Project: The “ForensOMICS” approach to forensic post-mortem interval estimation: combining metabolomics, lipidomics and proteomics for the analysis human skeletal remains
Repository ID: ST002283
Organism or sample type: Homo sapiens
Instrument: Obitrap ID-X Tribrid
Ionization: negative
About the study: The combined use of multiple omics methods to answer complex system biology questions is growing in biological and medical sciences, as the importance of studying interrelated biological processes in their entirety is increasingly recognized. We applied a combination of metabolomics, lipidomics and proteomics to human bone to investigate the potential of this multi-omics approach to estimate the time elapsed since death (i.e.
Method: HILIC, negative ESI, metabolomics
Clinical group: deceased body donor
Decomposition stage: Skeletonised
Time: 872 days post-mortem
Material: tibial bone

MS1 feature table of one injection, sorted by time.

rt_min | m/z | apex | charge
1.61 | 389.086 | 9.9e4 | 1
1.61 | 492.107 | 7.0e4 | -
1.62 | 476.961 | 9.7e4 | -
1.62 | 439.282 | 8.8e4 | -
1.62 | 404.102 | 6.3e4 | -
1.62 | 549.165 | 4.9e4 | -
1.63 | 905.487 | 1.8e5 | 1
1.63 | 377.084 | 1.6e5 | -
1.63 | 420.990 | 9.1e4 | -
1.63 | 526.957 | 8.2e4 | -
1.63 | 423.047 | 7.2e4 | -
1.63 | 389.065 | 6.8e4 | -
1.63 | 385.070 | 6.6e4 | -
1.63 | 503.202 | 5.7e4 | -
1.63 | 404.132 | 5.2e4 | -
1.64 | 526.206 | 1.1e5 | -
1.64 | 662.105 | 9.8e4 | -
1.64 | 421.296 | 8.6e4 | -
1.64 | 645.245 | 7.7e4 | -
1.64 | 809.327 | 7.4e4 | -
1.64 | 536.234 | 5.7e4 | -
1.64 | 455.100 | 5.3e4 | -
1.64 | 490.287 | 5.1e4 | -
1.65 | 598.015 | 2.6e5 | -
1.65 | 417.072 | 1.8e5 | 1
1.65 | 548.018 | 1.5e5 | -
1.65 | 554.200 | 1.5e5 | 1
1.65 | 423.162 | 9.5e4 | -
1.65 | 441.209 | 9.3e4 | -
1.65 | 755.221 | 7.4e4 | 2
1.65 | 583.227 | 6.6e4 | -
1.65 | 437.178 | 5.8e4 | -
1.65 | 453.209 | 5.6e4 | -
1.65 | 481.203 | 5.4e4 | -
1.65 | 491.203 | 5.4e4 | -
1.65 | 406.148 | 5.3e4 | -
1.65 | 811.451 | 5.2e4 | -
1.65 | 723.401 | 4.8e4 | -
1.65 | 483.219 | 4.8e4 | -
1.66 | 758.244 | 2.5e5 | 1
1.66 | 417.226 | 1.9e5 | 1
1.66 | 579.138 | 1.4e5 | -
1.66 | 443.224 | 1.2e5 | -
1.66 | 712.101 | 1.1e5 | -
1.66 | 609.384 | 8.3e4 | -
1.66 | 462.174 | 8.0e4 | -
1.66 | 390.212 | 7.7e4 | -
1.66 | 447.331 | 7.7e4 | -
1.66 | 405.042 | 7.5e4 | -
1.66 | 432.164 | 7.5e4 | -
1.66 | 391.137 | 7.2e4 | -
1.66 | 467.224 | 7.0e4 | -
1.66 | 649.123 | 6.9e4 | -
1.66 | 467.300 | 6.5e4 | -
1.66 | 441.158 | 6.3e4 | -
1.66 | 365.195 | 6.2e4 | -
1.66 | 772.950 | 6.2e4 | -
1.66 | 379.137 | 5.8e4 | -
1.66 | 519.232 | 5.8e4 | -
1.66 | 434.179 | 5.8e4 | -
1.66 | 493.356 | 5.4e4 | -
1.66 | 795.233 | 5.1e4 | -
1.66 | 448.159 | 4.9e4 | -
1.66 | 511.251 | 4.9e4 | -
1.66 | 434.143 | 4.8e4 | -
1.67 | 418.971 | 3.0e5 | -
1.67 | 444.971 | 2.9e5 | -
1.67 | 524.157 | 2.1e5 | -
1.67 | 368.081 | 2.0e5 | 1
1.67 | 707.147 | 1.7e5 | -
1.67 | 594.174 | 1.7e5 | 1
1.67 | 750.474 | 1.6e5 | 1
1.67 | 407.167 | 1.6e5 | -
1.67 | 380.975 | 1.5e5 | -
1.67 | 641.443 | 1.5e5 | -
1.67 | 369.226 | 1.3e5 | -
1.67 | 367.211 | 1.2e5 | -
1.67 | 869.510 | 1.2e5 | 1
1.67 | 363.143 | 1.0e5 | -
1.67 | 801.462 | 1.0e5 | -
1.67 | 381.263 | 1.0e5 | -
1.67 | 712.043 | 9.9e4 | -
1.67 | 412.063 | 9.6e4 | -
1.67 | 518.223 | 8.1e4 | -
1.67 | 493.316 | 8.0e4 | -
1.67 | 878.466 | 7.7e4 | -
1.67 | 581.353 | 7.3e4 | -
1.67 | 365.208 | 6.6e4 | -
1.67 | 377.232 | 6.3e4 | -
1.67 | 658.396 | 6.1e4 | -
1.67 | 355.160 | 6.1e4 | -
1.67 | 363.180 | 6.0e4 | -
1.67 | 393.226 | 5.7e4 | -
1.67 | 483.328 | 5.7e4 | -
1.67 | 412.182 | 5.6e4 | -
1.67 | 403.213 | 4.9e4 | -
1.67 | 492.203 | 4.7e4 | -
1.67 | 461.289 | 4.7e4 | -
1.67 | 830.468 | 4.7e4 | -
1.68 | 403.094 | 2.6e5 | 1
1.68 | 353.232 | 1.5e5 | -
1.68 | 637.414 | 1.3e5 | -
1.68 | 623.401 | 1.3e5 | -
1.68 | 1127.629 | 1.2e5 | 1
1.68 | 387.143 | 1.1e5 | -
1.68 | 444.070 | 9.6e4 | -
1.68 | 595.369 | 9.4e4 | -
1.68 | 671.375 | 8.8e4 | -
1.68 | 361.237 | 8.4e4 | -
1.68 | 396.187 | 7.6e4 | -
1.68 | 481.315 | 6.9e4 | -
1.68 | 375.217 | 6.8e4 | -
1.68 | 393.263 | 6.7e4 | -
1.68 | 623.452 | 6.6e4 | -
1.68 | 479.152 | 6.0e4 | -
1.68 | 398.078 | 5.8e4 | -
1.68 | 373.201 | 5.6e4 | -
1.68 | 505.315 | 5.3e4 | -
1.68 | 377.195 | 5.3e4 | -
1.68 | 496.160 | 5.3e4 | -
1.68 | 410.203 | 5.3e4 | -
1.68 | 409.293 | 4.9e4 | -
1.68 | 448.195 | 4.9e4 | -
1.69 | 685.390 | 2.7e5 | 1
1.69 | 783.452 | 2.5e5 | 1
1.69 | 665.404 | 2.4e5 | 1
1.69 | 778.505 | 2.3e5 | 1
1.69 | 403.305 | 2.1e5 | 1
1.69 | 844.482 | 1.5e5 | 1
1.69 | 613.188 | 1.4e5 | -
1.69 | 487.305 | 1.1e5 | -
1.69 | 764.490 | 1.0e5 | -
1.69 | 613.111 | 1.0e5 | -
1.69 | 723.500 | 9.0e4 | -
1.69 | 552.180 | 9.0e4 | -
1.69 | 355.247 | 8.2e4 | -
1.69 | 1189.217 | 7.2e4 | -
1.69 | 494.968 | 6.6e4 | -
1.69 | 710.027 | 6.5e4 | -
1.69 | 464.170 | 6.5e4 | -
1.69 | 371.242 | 6.3e4 | -
1.69 | 357.263 | 6.3e4 | -
1.69 | 766.505 | 6.3e4 | -
1.69 | 495.256 | 5.9e4 | -
1.69 | 495.274 | 5.8e4 | -
1.69 | 437.289 | 5.7e4 | -
1.69 | 469.258 | 5.4e4 | -
1.69 | 438.197 | 5.2e4 | -
1.69 | 389.289 | 5.1e4 | -
1.69 | 495.219 | 4.9e4 | -
1.69 | 421.184 | 4.7e4 | -
1.70 | 530.191 | 2.4e5 | 1
1.70 | 379.247 | 8.1e4 | -
1.70 | 363.253 | 7.7e4 | -
1.70 | 593.188 | 7.0e4 | -
1.70 | 359.222 | 6.6e4 | -
1.70 | 516.176 | 6.0e4 | -
1.70 | 424.964 | 6.0e4 | -
1.70 | 424.218 | 5.4e4 | -
1.70 | 475.362 | 5.4e4 | -
1.70 | 523.271 | 5.1e4 | -
1.70 | 662.257 | 4.9e4 | -
1.70 | 455.279 | 4.8e4 | -
1.70 | 395.278 | 4.7e4 | -
1.71 | 812.490 | 1.3e5 | 1
1.71 | 495.331 | 6.5e4 | -
1.71 | 486.165 | 6.2e4 | -
1.71 | 398.203 | 5.3e4 | -
1.71 | 369.263 | 5.0e4 | -
1.71 | 390.161 | 4.9e4 | -
1.71 | 354.234 | 4.7e4 | -
1.72 | 534.982 | 2.9e5 | -
1.72 | 361.204 | 1.8e5 | 1
1.72 | 777.158 | 1.6e5 | 1
1.72 | 507.331 | 1.2e5 | -
1.72 | 535.019 | 1.2e5 | -
1.72 | 651.431 | 1.1e5 | -
1.72 | 461.170 | 1.1e5 | -
1.72 | 392.975 | 1.0e5 | -
1.72 | 814.435 | 1.0e5 | -
1.72 | 640.430 | 9.8e4 | -
1.72 | 468.968 | 8.6e4 | -
1.72 | 724.497 | 8.2e4 | -
1.72 | 665.446 | 7.3e4 | -
1.72 | 445.294 | 6.7e4 | -
1.72 | 476.134 | 6.7e4 | -
1.72 | 766.542 | 6.1e4 | -
1.72 | 473.235 | 6.1e4 | -
1.72 | 501.321 | 5.6e4 | -
1.72 | 621.437 | 5.1e4 | -
1.72 | 411.310 | 5.1e4 | -
1.73 | 491.336 | 2.3e5 | -
1.73 | 478.149 | 1.7e5 | -
1.73 | 377.181 | 1.6e5 | -
1.73 | 475.269 | 1.6e5 | -
1.73 | 519.277 | 1.4e5 | -
1.73 | 562.954 | 1.2e5 | -
1.73 | 1029.688 | 1.2e5 | 1
1.73 | 490.149 | 1.2e5 | -
1.73 | 355.228 | 1.1e5 | -
1.73 | 473.170 | 9.9e4 | -
1.73 | 463.157 | 9.6e4 | -
1.73 | 489.321 | 8.2e4 | -
1.73 | 605.440 | 8.0e4 | -
1.73 | 459.006 | 7.9e4 | -
1.73 | 506.988 | 7.7e4 | -
1.73 | 1189.712 | 5.7e4 | -
1.73 | 458.253 | 5.7e4 | -
1.73 | 489.284 | 5.5e4 | -
1.73 | 375.165 | 5.1e4 | -
1.73 | 353.180 | 4.6e4 | -
1.74 | 431.336 | 2.1e5 | 1
1.74 | 420.282 | 1.1e5 | -
1.74 | 518.280 | 1.1e5 | -
1.74 | 522.982 | 7.4e4 | -
1.74 | 376.138 | 6.9e4 | -
1.74 | 416.089 | 5.9e4 | -
1.74 | 638.416 | 5.2e4 | -
1.74 | 357.244 | 4.9e4 | -
1.75 | 371.279 | 1.5e5 | 1
1.75 | 607.456 | 1.1e5 | -
1.75 | 611.201 | 9.2e4 | -
1.75 | 635.395 | 6.6e4 | -
1.75 | 369.176 | 6.0e4 | -
1.75 | 488.133 | 1.4e5 | -
1.75 | 460.138 | 1.1e5 | -
1.75 | 1182.213 | 8.5e4 | -
1.75 | 1188.218 | 8.0e4 | 2
1.75 | 375.273 | 7.8e4 | -
1.75 | 487.055 | 7.7e4 | -
1.75 | 451.306 | 6.1e4 | -
1.75 | 492.340 | 6.1e4 | -
1.75 | 703.409 | 5.9e4 | -
1.76 | 639.427 | 1.5e5 | -
1.76 | 1181.713 | 1.2e5 | -
1.76 | 480.165 | 1.2e5 | -
1.76 | 639.279 | 6.9e4 | -
1.76 | 606.272 | 6.2e4 | -
1.76 | 489.357 | 6.1e4 | -
1.76 | 447.310 | 5.1e4 | -
1.76 | 752.491 | 4.8e4 | -
1.77 | 444.143 | 1.4e5 | -
1.77 | 580.122 | 1.2e5 | -
1.78 | 485.058 | 1.1e5 | -
1.78 | 487.204 | 1.0e5 | -
1.78 | 741.054 | 9.3e4 | -
1.78 | 479.133 | 8.2e4 | -
1.78 | 736.135 | 8.1e4 | 1
1.78 | 695.506 | 8.1e4 | -
1.78 | 639.196 | 7.6e4 | -
1.78 | 559.022 | 7.3e4 | -
1.78 | 386.123 | 7.2e4 | -
1.78 | 698.253 | 7.1e4 | -
1.78 | 621.381 | 6.1e4 | -
1.78 | 475.204 | 5.6e4 | -
1.78 | 637.181 | 5.4e4 | -
1.78 | 485.326 | 5.0e4 | -
1.79 | 463.325 | 1.1e5 | -
1.79 | 643.441 | 1.1e5 | -
1.79 | 655.405 | 1.0e5 | -
1.79 | 523.215 | 9.5e4 | -
1.79 | 502.185 | 6.5e4 | -
1.79 | 501.114 | 5.7e4 | -
1.79 | 844.244 | 5.6e4 | -
1.79 | 538.890 | 5.4e4 | -
1.79 | 666.249 | 5.0e4 | -
1.79 | 553.264 | 4.7e4 | -
1.80 | 353.198 | 1.8e5 | -
1.80 | 447.162 | 1.6e5 | -
1.80 | 473.289 | 1.2e5 | -
1.80 | 540.888 | 9.8e4 | -
1.80 | 654.232 | 8.7e4 | -
1.80 | 514.891 | 7.6e4 | -
1.80 | 632.324 | 7.4e4 | -
1.80 | 411.122 | 7.3e4 | -
1.80 | 578.200 | 6.9e4 | -
1.80 | 653.213 | 6.9e4 | -
1.80 | 443.206 | 6.8e4 | -
1.80 | 542.885 | 6.7e4 | -
1.80 | 428.131 | 6.7e4 | -
1.80 | 399.273 | 6.0e4 | -
1.80 | 507.259 | 5.2e4 | -
1.80 | 558.999 | 4.7e4 | -
1.81 | 402.109 | 3.0e5 | -
1.81 | 683.249 | 2.2e5 | -
1.81 | 504.201 | 1.9e5 | -
1.81 | 638.277 | 1.7e5 | -
1.81 | 618.308 | 1.3e5 | 1
1.81 | 397.224 | 1.2e5 | -
1.81 | 583.116 | 1.2e5 | -
1.81 | 678.285 | 1.2e5 | -
1.81 | 433.126 | 1.2e5 | -
1.81 | 741.220 | 9.7e4 | -
1.81 | 667.311 | 9.2e4 | -
1.81 | 1181.211 | 8.4e4 | -
1.81 | 757.527 | 7.8e4 | -
1.81 | 531.104 | 7.6e4 | -
1.81 | 1010.664 | 7.1e4 | 1
1.81 | 596.190 | 6.6e4 | -
1.81 | 715.479 | 6.2e4 | -
1.81 | 356.112 | 6.1e4 | -
1.81 | 383.112 | 6.1e4 | -
1.81 | 489.201 | 5.7e4 | -
1.81 | 494.217 | 5.4e4 | -
1.81 | 808.831 | 5.3e4 | -
1.81 | 724.870 | 5.2e4 | -
1.81 | 797.236 | 5.1e4 | -
1.81 | 568.304 | 4.8e4 | -
1.82 | 365.139 | 2.9e5 | -
1.82 | 522.211 | 2.9e5 | -
1.82 | 513.017 | 2.5e5 | 1
1.82 | 712.269 | 1.5e5 | 1
1.82 | 373.044 | 1.3e5 | -
1.82 | 630.324 | 8.8e4 | -
1.82 | 404.106 | 8.2e4 | -
1.82 | 651.104 | 7.2e4 | -
1.82 | 463.116 | 7.1e4 | -
1.82 | 669.382 | 6.5e4 | -
1.82 | 683.395 | 6.2e4 | -
1.82 | 428.148 | 4.7e4 | -
1.83 | 536.882 | 2.4e5 | -
1.83 | 588.895 | 1.9e5 | -
1.83 | 515.129 | 1.9e5 | 1
1.83 | 372.180 | 1.8e5 | -
1.83 | 732.429 | 1.4e5 | 1
1.83 | 408.105 | 1.2e5 | -
1.83 | 653.411 | 1.2e5 | -
1.83 | 808.458 | 1.1e5 | -
1.83 | 395.128 | 9.9e4 | -
1.83 | 368.149 | 9.5e4 | -
1.83 | 762.453 | 9.3e4 | -
1.83 | 419.169 | 9.0e4 | -
1.83 | 500.100 | 8.6e4 | -
1.83 | 445.352 | 8.2e4 | -
1.83 | 746.444 | 7.9e4 | -
1.83 | 535.364 | 7.5e4 | -
1.83 | 611.362 | 7.0e4 | -
1.83 | 599.090 | 6.7e4 | -
1.83 | 569.101 | 5.7e4 | -
1.83 | 423.007 | 5.6e4 | -
1.83 | 487.269 | 5.4e4 | -
1.83 | 479.336 | 5.1e4 | -
1.83 | 636.221 | 4.9e4 | -
1.84 | 468.895 | 2.9e5 | -
1.84 | 620.843 | 1.2e5 | -
1.84 | 656.883 | 1.1e5 | -
1.84 | 487.001 | 1.1e5 | -
1.84 | 672.857 | 1.1e5 | -
1.84 | 440.996 | 1.1e5 | -
1.84 | 373.164 | 1.0e5 | -
1.84 | 484.869 | 9.6e4 | -
1.84 | 381.224 | 9.0e4 | -
1.84 | 354.170 | 5.0e4 | -
1.85 | 400.907 | 2.4e5 | -
1.85 | 412.119 | 2.3e5 | -
1.85 | 564.258 | 1.8e5 | 1
1.85 | 475.326 | 1.7e5 | -
1.85 | 843.241 | 1.1e5 | -
1.85 | 787.284 | 1.0e5 | -
1.85 | 403.113 | 9.1e4 | -
1.85 | 740.844 | 8.9e4 | -
1.85 | 639.396 | 8.2e4 | -
1.85 | 505.204 | 7.0e4 | -
1.85 | 653.248 | 6.4e4 | -
1.85 | 561.154 | 4.9e4 | -
1.85 | 686.423 | 4.9e4 | -
1.85 | 735.065 | 4.8e4 | -
1.85 | 530.147 | 4.7e4 | -
1.86 | 604.869 | 1.8e5 | -
1.86 | 1082.622 | 8.7e4 | -
1.86 | 433.219 | 7.4e4 | -
1.86 | 416.881 | 7.3e4 | -
1.86 | 363.214 | 6.9e4 | -
1.86 | 375.097 | 6.8e4 | -
1.86 | 625.379 | 6.7e4 | -
1.86 | 475.305 | 5.5e4 | -
1.86 | 374.044 | 5.2e4 | -
1.86 | 369.299 | 5.1e4 | -
1.87 | 401.097 | 2.5e5 | -
1.87 | 454.110 | 9.6e4 | -
1.87 | 545.119 | 7.0e4 | -
1.87 | 812.509 | 5.8e4 | -
1.87 | 733.106 | 5.7e4 | -
1.87 | 756.818 | 5.5e4 | -
1.87 | 823.478 | 5.5e4 | -
1.87 | 777.472 | 5.0e4 | -
1.87 | 471.274 | 4.9e4 | -
1.88 | 552.856 | 1.2e5 | -
1.88 | 359.186 | 9.3e4 | -
1.88 | 688.830 | 8.7e4 | -
1.88 | 744.429 | 7.9e4 | -
1.88 | 810.495 | 6.9e4 | -
1.88 | 899.522 | 6.7e4 | 1
1.88 | 763.456 | 5.1e4 | -
1.88 | 353.268 | 5.0e4 | -
1.88 | 485.276 | 4.7e4 | -
1.89 | 529.145 | 1.5e5 | -
1.89 | 354.133 | 8.4e4 | -
1.90 | 701.386 | 1.1e5 | 1
1.90 | 889.495 | 4.9e4 | -
